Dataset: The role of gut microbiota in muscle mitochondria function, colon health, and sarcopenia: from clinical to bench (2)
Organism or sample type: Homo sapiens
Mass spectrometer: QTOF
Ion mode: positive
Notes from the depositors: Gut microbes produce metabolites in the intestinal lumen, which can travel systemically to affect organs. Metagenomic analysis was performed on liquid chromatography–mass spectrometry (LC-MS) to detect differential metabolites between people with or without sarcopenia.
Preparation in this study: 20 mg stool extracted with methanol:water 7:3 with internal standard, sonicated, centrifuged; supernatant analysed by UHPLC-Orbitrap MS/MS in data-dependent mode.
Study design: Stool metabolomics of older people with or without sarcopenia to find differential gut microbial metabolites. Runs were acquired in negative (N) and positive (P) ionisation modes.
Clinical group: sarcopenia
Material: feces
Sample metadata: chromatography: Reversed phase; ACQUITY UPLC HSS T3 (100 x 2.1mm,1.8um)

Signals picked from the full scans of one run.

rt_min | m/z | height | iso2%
11.08 | 672.5 | 5.9e2 | -
11.09 | 398.3 | 6.5e2 | -
11.09 | 716.5 | 3.6e2 | -
11.10 | 663.5 | 3.3e2 | -
11.10 | 600.4 | 2.8e2 | -
11.13 | 321.3 | 3.7e2 | -
11.14 | 589.4 | 4.4e2 | -
11.15 | 469.3 | 3.9e2 | -
11.16 | 545.4 | 5.5e2 | -
11.16 | 419.3 | 2.9e2 | -
11.18 | 501.4 | 9.3e2 | -
11.19 | 584.5 | 1.3e3 | -
11.19 | 628.5 | 1.0e3 | -
11.20 | 452.4 | 2.0e3 | -
11.20 | 457.3 | 1.1e3 | -
11.20 | 159.0 | 3.8e2 | -
11.20 | 429.3 | 2.5e2 | -
11.21 | 408.4 | 1.1e3 | -
11.22 | 394.4 | 4.7e2 | -
11.22 | 512.4 | 3.9e2 | -
11.22 | 569.3 | 1.5e3 | -
11.22 | 585.5 | 5.8e2 | -
11.22 | 568.3 | 4.2e2 | -
11.22 | 458.4 | 3.7e2 | -
11.22 | 607.3 | 3.1e2 | -
11.22 | 108.0 | 3.0e2 | -
11.23 | 549.2 | 1.9e3 | -
11.23 | 195.1 | 4.2e2 | -
11.23 | 89.1 | 3.2e2 | -
11.23 | 409.4 | 3.1e2 | -
11.23 | 567.3 | 2.9e2 | -
11.24 | 540.4 | 2.0e3 | -
11.24 | 239.1 | 3.6e2 | -
11.26 | 151.1 | 3.3e2 | -
11.27 | 496.4 | 2.2e3 | -
11.27 | 600.4 | 7.3e2 | -
11.27 | 570.5 | 5.7e2 | -
11.27 | 295.3 | 4.5e2 | -
11.28 | 468.4 | 3.4e2 | -
11.29 | 355.3 | 3.7e2 | -
11.32 | 413.3 | 8.4e2 | -
11.32 | 463.3 | 4.6e2 | -
11.34 | 447.3 | 1.5e3 | -
11.34 | 429.3 | 5.0e2 | -
11.34 | 281.2 | 4.3e2 | -
11.34 | 364.3 | 3.6e2 | -
11.34 | 369.3 | 3.4e2 | -
11.35 | 313.3 | 9.1e2 | -
11.35 | 469.3 | 8.1e2 | -
11.36 | 335.3 | 8.9e2 | -
11.36 | 330.3 | 4.1e2 | -
11.37 | 227.1 | 1.1e3 | -
11.37 | 185.1 | 7.6e2 | -
11.38 | 87.0 | 4.7e2 | -
11.41 | 438.4 | 5.2e2 | -
11.41 | 591.3 | 5.0e2 | -
11.42 | 443.3 | 8.1e2 | -
11.42 | 301.3 | 3.6e2 | -
11.43 | 415.3 | 8.1e2 | -
11.43 | 303.3 | 6.0e2 | -
11.43 | 529.9 | 3.3e2 | -
11.44 | 403.3 | 1.2e3 | -
11.46 | 441.3 | 6.3e2 | -
11.46 | 426.3 | 3.6e2 | -
11.46 | 411.4 | 4.1e2 | -
11.46 | 159.0 | 3.9e2 | -
11.49 | 108.0 | 3.0e2 | -
11.50 | 567.3 | 9.0e2 | -
11.51 | 536.3 | 3.2e2 | -
11.52 | 622.3 | 5.1e2 | -
11.53 | 165.1 | 1.1e3 | -
11.54 | 425.3 | 7.1e2 | -
11.54 | 469.3 | 3.0e2 | -
11.56 | 621.3 | 1.0e3 | -
11.56 | 370.3 | 3.9e2 | -
11.56 | 620.3 | 6.2e2 | -
11.56 | 394.4 | 2.7e2 | -
11.57 | 599.4 | 8.8e2 | -
11.57 | 598.4 | 3.5e2 | -
11.59 | 658.5 | 3.2e2 | -
11.60 | 455.3 | 1.1e3 | -
11.62 | 341.3 | 1.1e3 | -
11.62 | 447.3 | 7.3e2 | -
11.62 | 381.3 | 4.5e2 | -
11.64 | 411.4 | 7.6e2 | -
11.64 | 185.1 | 4.6e2 | -
11.65 | 433.4 | 8.4e2 | -
11.66 | 529.9 | 3.2e2 | -
11.66 | 379.3 | 6.1e2 | -
11.68 | 395.3 | 4.7e2 | -
11.68 | 584.5 | 3.0e2 | -
11.69 | 445.4 | 1.1e3 | -
11.70 | 334.3 | 1.7e3 | -
11.70 | 399.3 | 2.5e2 | -
11.71 | 485.4 | 8.1e2 | -
11.71 | 487.4 | 3.7e2 | -
11.71 | 427.4 | 3.7e2 | -
11.71 | 568.4 | 3.9e2 | -
11.71 | 586.3 | 3.0e2 | -
11.73 | 413.3 | 2.8e2 | -
11.74 | 461.3 | 3.2e2 | -
11.75 | 303.3 | 7.0e2 | -
11.75 | 496.4 | 2.8e2 | -
11.76 | 469.3 | 1.3e3 | -
11.76 | 429.3 | 1.3e3 | -
11.76 | 459.3 | 5.1e2 | -
11.77 | 94.0 | 4.6e2 | -
11.78 | 413.4 | 9.4e2 | -
11.79 | 540.4 | 3.0e2 | -
11.80 | 663.5 | 4.7e2 | -
11.81 | 405.3 | 6.4e2 | -
11.81 | 452.4 | 2.8e2 | -
11.82 | 593.3 | 1.3e3 | -
11.82 | 485.4 | 3.0e2 | -
11.88 | 599.4 | 3.8e2 | -
11.89 | 600.4 | 5.2e2 | -
11.90 | 159.0 | 3.9e2 | -
11.90 | 87.0 | 3.3e2 | -
11.92 | 588.3 | 8.5e2 | -
11.92 | 430.3 | 2.9e2 | -
11.94 | 469.3 | 1.4e3 | -
11.95 | 429.3 | 1.0e3 | -
11.95 | 614.5 | 3.6e2 | -
11.96 | 589.3 | 3.6e2 | -
11.97 | 470.3 | 4.6e2 | -
12.02 | 551.3 | 4.3e2 | -
12.03 | 529.9 | 1.3e3 | -
12.05 | 570.9 | 7.2e2 | -
12.05 | 130.2 | 6.2e2 | -
12.05 | 185.1 | 2.1e3 | -
12.05 | 531.4 | 3.1e2 | -
12.06 | 443.3 | 5.1e2 | -
12.06 | 399.3 | 2.9e2 | -
12.07 | 108.0 | 1.6e3 | -
12.07 | 80.9 | 1.1e3 | -
12.07 | 621.4 | 1.0e3 | -
12.07 | 487.4 | 3.8e2 | -
12.07 | 381.3 | 3.2e2 | -
12.08 | 245.0 | 8.6e2 | -
12.10 | 203.0 | 1.5e3 | -
12.10 | 531.0 | 1.4e3 | -
12.10 | 485.3 | 2.8e2 | -
12.11 | 560.4 | 3.8e2 | -
12.11 | 159.0 | 3.4e2 | -
12.12 | 247.0 | 1.6e3 | -
12.12 | 279.0 | 7.9e2 | -
12.13 | 141.0 | 6.6e2 | -
12.14 | 83.0 | 1.1e3 | -
12.14 | 481.0 | 1.1e3 | -
12.14 | 282.0 | 1.1e3 | -
12.14 | 436.9 | 5.0e2 | -
12.15 | 399.0 | 2.0e3 | -
12.15 | 557.0 | 1.1e3 | -
12.15 | 579.0 | 8.3e2 | -
12.15 | 354.9 | 8.0e2 | -
12.15 | 159.0 | 1.4e3 | -
12.15 | 457.3 | 5.8e2 | -
12.15 | 812.9 | 5.3e2 | -
12.16 | 654.9 | 1.4e3 | -
12.16 | 315.0 | 1.3e3 | -
12.16 | 187.1 | 7.3e2 | -
12.16 | 576.9 | 4.4e2 | -
12.16 | 200.0 | 4.1e2 | -
12.16 | 888.9 | 4.1e2 | -
12.16 | 343.0 | 3.8e2 | -
12.17 | 730.9 | 1.5e3 | -
12.17 | 276.9 | 1.1e3 | -
12.17 | 418.9 | 9.5e2 | -
12.17 | 316.0 | 7.8e2 | -
12.17 | 590.9 | 7.6e2 | -
12.17 | 175.0 | 6.9e2 | -
12.17 | 199.0 | 6.0e2 | -
12.17 | 434.9 | 4.8e2 | -
12.17 | 512.9 | 4.7e2 | -
12.17 | 532.9 | 3.3e2 | -
12.18 | 261.0 | 1.5e3 | -
12.18 | 160.0 | 1.4e3 | -
12.18 | 514.9 | 4.0e2 | -
12.18 | 592.9 | 3.0e2 | -
12.18 | 201.0 | 2.8e2 | -
12.19 | 356.9 | 6.7e2 | -
12.20 | 103.0 | 5.5e2 | -
12.21 | 374.9 | 5.6e2 | -
12.21 | 358.9 | 3.1e2 | -
12.22 | 158.0 | 2.8e2 | -
12.24 | 216.9 | 3.5e2 | -
12.28 | 456.9 | 3.4e2 | -
12.34 | 272.9 | 3.8e2 | -
12.35 | 105.0 | 1.1e3 | -
12.38 | 130.2 | 3.0e2 | -
12.40 | 74.9 | 6.4e2 | -
12.40 | 116.0 | 4.8e2 | -
12.40 | 163.1 | 1.3e3 | -
12.41 | 87.0 | 8.4e2 | -
12.41 | 107.1 | 4.9e2 | -
12.41 | 80.9 | 4.4e2 | -
12.43 | 89.1 | 4.5e2 | -
12.44 | 205.1 | 4.4e2 | -
12.47 | 100.1 | 3.5e2 | -
12.48 | 159.0 | 6.2e2 | -
12.49 | 257.0 | 1.8e3 | -
12.49 | 181.0 | 1.7e3 | -
12.49 | 339.0 | 4.6e2 | -
12.49 | 263.0 | 4.3e2 | -
12.49 | 103.0 | 2.9e2 | -
12.50 | 272.9 | 2.9e2 | -
12.53 | 160.0 | 3.4e2 | -
12.54 | 74.9 | 2.8e2 | -
12.58 | 159.0 | 7.2e2 | -
12.58 | 175.0 | 3.3e2 | -
12.59 | 108.0 | 4.8e2 | -
12.59 | 103.0 | 3.4e2 | -
12.60 | 86.1 | 4.1e2 | -
12.60 | 83.0 | 3.5e2 | -
12.61 | 159.0 | 7.4e2 | -
12.63 | 143.0 | 1.3e3 | -
12.65 | 160.0 | 4.0e2 | -
12.67 | 74.9 | 3.1e2 | -
12.74 | 125.0 | 2.4e2 | -
12.74 | 219.0 | 3.2e2 | -
12.79 | 136.9 | 1.1e3 | -
12.83 | 195.0 | 4.1e2 | -
12.84 | 177.9 | 1.6e3 | -
12.86 | 159.0 | 2.8e2 | -
12.88 | 87.9 | 6.7e2 | -
12.88 | 81.9 | 3.1e2 | -
12.89 | 131.0 | 3.3e2 | -
12.94 | 159.0 | 6.6e2 | -
12.94 | 74.9 | 3.1e2 | -
12.94 | 157.0 | 1.2e3 | -
12.94 | 71.0 | 5.4e2 | -
12.94 | 116.4 | 5.2e2 | -
12.94 | 100.0 | 3.3e2 | -
12.95 | 114.0 | 9.1e2 | -
12.95 | 90.9 | 4.0e2 | -
12.95 | 116.0 | 3.4e2 | -
12.95 | 108.5 | 3.2e2 | -
12.98 | 143.0 | 1.0e3 | -
12.98 | 159.0 | 9.0e2 | -
12.98 | 145.0 | 8.5e2 | -
13.01 | 106.0 | 2.3e3 | -
13.01 | 86.0 | 2.7e2 | -
13.02 | 147.0 | 5.2e2 | -
13.03 | 105.0 | 3.3e2 | -
13.03 | 71.9 | 3.0e2 | -
13.04 | 159.0 | 1.4e3 | -
13.04 | 143.0 | 1.2e3 | -
13.08 | 159.0 | 1.6e3 | -
13.08 | 105.0 | 3.6e2 | -
13.09 | 72.0 | 3.4e2 | -
13.09 | 186.0 | 2.6e2 | -
13.13 | 105.0 | 4.7e2 | -
13.13 | 57.0 | 3.5e2 | -
13.14 | 86.0 | 3.1e2 | -
13.17 | 114.0 | 9.9e2 | -
13.17 | 100.0 | 6.8e2 | -
13.20 | 105.0 | 5.4e2 | -
13.20 | 131.0 | 3.2e2 | -
13.22 | 213.0 | 2.4e2 | -
13.24 | 143.0 | 1.2e3 | -
13.26 | 72.0 | 3.8e2 | -
13.26 | 127.0 | 2.5e2 | -
13.27 | 114.0 | 1.0e3 | -
13.28 | 90.9 | 3.7e2 | -
13.28 | 74.9 | 3.9e2 | -
13.30 | 100.0 | 9.7e2 | -
13.31 | 105.0 | 6.4e2 | -
13.32 | 61.5 | 3.6e2 | -
13.33 | 127.0 | 2.8e2 | -
13.34 | 187.1 | 1.2e3 | -
13.34 | 91.0 | 3.0e2 | -
13.35 | 86.0 | 3.3e2 | -
13.36 | 158.0 | 2.9e2 | -
13.38 | 81.9 | 2.7e2 | -
13.38 | 127.0 | 3.1e2 | -
13.40 | 114.0 | 1.0e3 | -
13.41 | 71.9 | 5.5e2 | -
13.44 | 100.0 | 9.4e2 | -
13.44 | 101.0 | 4.0e2 | -
13.45 | 55.9 | 3.1e2 | -
13.46 | 86.0 | 3.3e2 | -
13.48 | 105.0 | 7.0e2 | -
13.48 | 57.0 | 4.2e2 | -
13.48 | 127.0 | 4.1e2 | -
13.50 | 131.0 | 3.9e2 | -
13.50 | 158.0 | 3.0e2 | -
13.51 | 114.0 | 1.0e3 | -
13.52 | 234.9 | 3.5e2 | -
13.52 | 86.0 | 2.9e2 | -
13.54 | 81.9 | 2.7e2 | -
13.55 | 91.0 | 3.4e2 | -
13.55 | 116.9 | 3.2e2 | -
13.55 | 171.0 | 3.0e2 | -
13.58 | 99.0 | 1.1e3 | -
13.58 | 233.0 | 3.4e2 | -
13.58 | 55.9 | 3.1e2 | -
13.59 | 114.0 | 1.0e3 | -
13.60 | 91.0 | 3.8e2 | -
13.61 | 100.0 | 1.2e3 | -
13.63 | 61.5 | 3.5e2 | -
13.63 | 81.0 | 3.3e2 | -
13.63 | 127.0 | 2.9e2 | -
13.64 | 72.0 | 5.2e2 | -
13.65 | 105.0 | 6.3e2 | -
13.67 | 114.0 | 1.1e3 | -
13.67 | 132.0 | 5.1e2 | -
13.67 | 149.0 | 2.5e2 | -
13.67 | 83.0 | 1.3e3 | -
13.68 | 126.0 | 5.1e2 | -
13.70 | 206.0 | 4.2e2 | -
13.70 | 91.0 | 3.5e2 | -
13.70 | 184.0 | 2.9e2 | -
13.71 | 245.9 | 2.4e2 | -
13.72 | 101.0 | 3.6e2 | -
13.73 | 72.0 | 6.2e2 | -
13.76 | 130.0 | 2.6e2 | -
13.77 | 149.0 | 2.3e2 | -
13.78 | 105.0 | 7.3e2 | -
13.78 | 233.0 | 3.4e2 | -
13.79 | 118.9 | 3.1e2 | -
13.79 | 55.0 | 2.9e2 | -
13.79 | 81.0 | 2.8e2 | -
13.80 | 138.0 | 2.5e2 | -
13.82 | 114.0 | 1.0e3 | -
13.82 | 91.0 | 3.4e2 | -
13.83 | 100.0 | 1.0e3 | -
13.84 | 72.0 | 5.8e2 | -
13.92 | 114.0 | 9.9e2 | -
